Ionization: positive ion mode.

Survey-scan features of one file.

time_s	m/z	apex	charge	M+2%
44	274.965	3.0e3	-	-
44	302.925	2.3e3	-	-
45	248.149	6.1e3	-	-
45	185.115	6.1e3	-	-
45	241.979	3.5e3	-	-
46	220.169	3.9e3	-	-
46	239.969	3.4e3	-	-
46	325.916	2.9e3	-	-
46	261.898	2.9e3	-	-
46	272.936	5.0e3	-	-
46	257.979	7.0e3	-	-
47	159.969	1.3e4	-	-
47	151.037	5.3e3	-	-
47	271.916	3.1e3	-	-
47	239.966	3.9e3	-	-
48	357.077	3.3e3	-	-
48	231.910	5.1e3	-	-
48	289.927	4.7e3	-	-
48	191.942	2.4e3	-	-
49	206.048	2.6e3	-	-
49	152.057	9.0e3	-	-
50	216.086	3.3e3	-	-
50	173.001	2.5e3	-	-
51	171.536	1.1e4	-	-
51	162.530	7.0e3	2	-
51	346.020	4.8e3	-	-
51	192.009	3.9e3	-	-
51	196.987	3.4e3	-	-
51	274.965	3.1e3	-	-
51	412.980	3.1e3	-	-
51	180.542	2.7e3	-	-
51	113.035	1.3e4	-	-
51	313.053	6.1e3	1	-
51	347.040	4.6e3	-	-
51	210.021	3.2e3	-	-
51	147.991	2.5e3	-	-
52	261.057	7.5e3	-	-
52	220.026	6.0e3	-	-
52	130.016	3.7e3	-	-
52	301.077	3.2e3	-	-
52	266.033	1.5e4	-	-
52	95.050	1.2e4	1	-
52	91.054	9.4e3	1	-
52	283.024	6.4e3	-	-
52	317.996	4.0e3	1	-
52	204.061	3.9e3	-	-
52	121.065	2.8e3	-	-
53	349.986	3.3e3	-	-
53	258.133	2.5e3	-	-
54	229.139	2.3e3	-	-
54	272.933	4.8e3	-	-
54	137.046	2.7e3	-	-
55	266.882	2.4e3	-	-
56	216.056	7.5e3	-	-
56	132.102	7.4e3	1	-
56	86.098	6.3e3	-	-
56	230.889	2.8e3	-	-
56	239.966	3.9e3	-	-
56	129.979	3.9e3	-	-
57	272.936	4.8e3	-	-
57	182.985	4.5e3	-	-
57	145.002	3.9e3	-	-
57	174.054	2.6e3	-	-
57	255.945	9.5e3	-	-
58	274.968	3.2e3	-	-
58	220.023	5.9e3	-	-
58	220.026	6.0e3	-	-
58	232.930	5.5e3	-	-
59	236.999	4.0e3	-	-
59	176.038	3.6e3	-	-
60	191.940	2.5e3	-	-
61	86.097	1.1e4	1	-
61	300.007	4.2e3	-	-
61	275.090	3.3e3	-	-
61	200.078	2.6e3	-	-
61	279.092	7.3e3	-	-
61	318.019	2.3e3	-	-
61	198.941	1.6e4	-	-
61	77.038	1.4e4	-	-
61	188.919	1.4e4	-	-
61	100.112	1.2e4	-	-
61	280.096	8.5e3	-	-
61	231.907	8.4e3	-	-
61	428.000	5.2e3	-	-
61	86.961	4.9e3	-	-
61	101.950	4.2e3	-	-
61	232.030	3.2e3	-	-
61	192.941	3.1e3	-	-
61	302.036	3.1e3	-	-
62	185.023	5.9e3	-	-
63	195.961	4.9e3	-	-
63	301.076	2.9e3	-	-
63	204.046	2.3e3	-	-
64	129.980	3.9e3	-	-
64	274.968	3.3e3	-	-
64	339.068	2.6e3	-	-
65	130.016	4.1e3	-	-
65	230.889	2.8e3	-	-
66	198.938	3.5e3	-	-
67	146.977	3.4e3	-	-
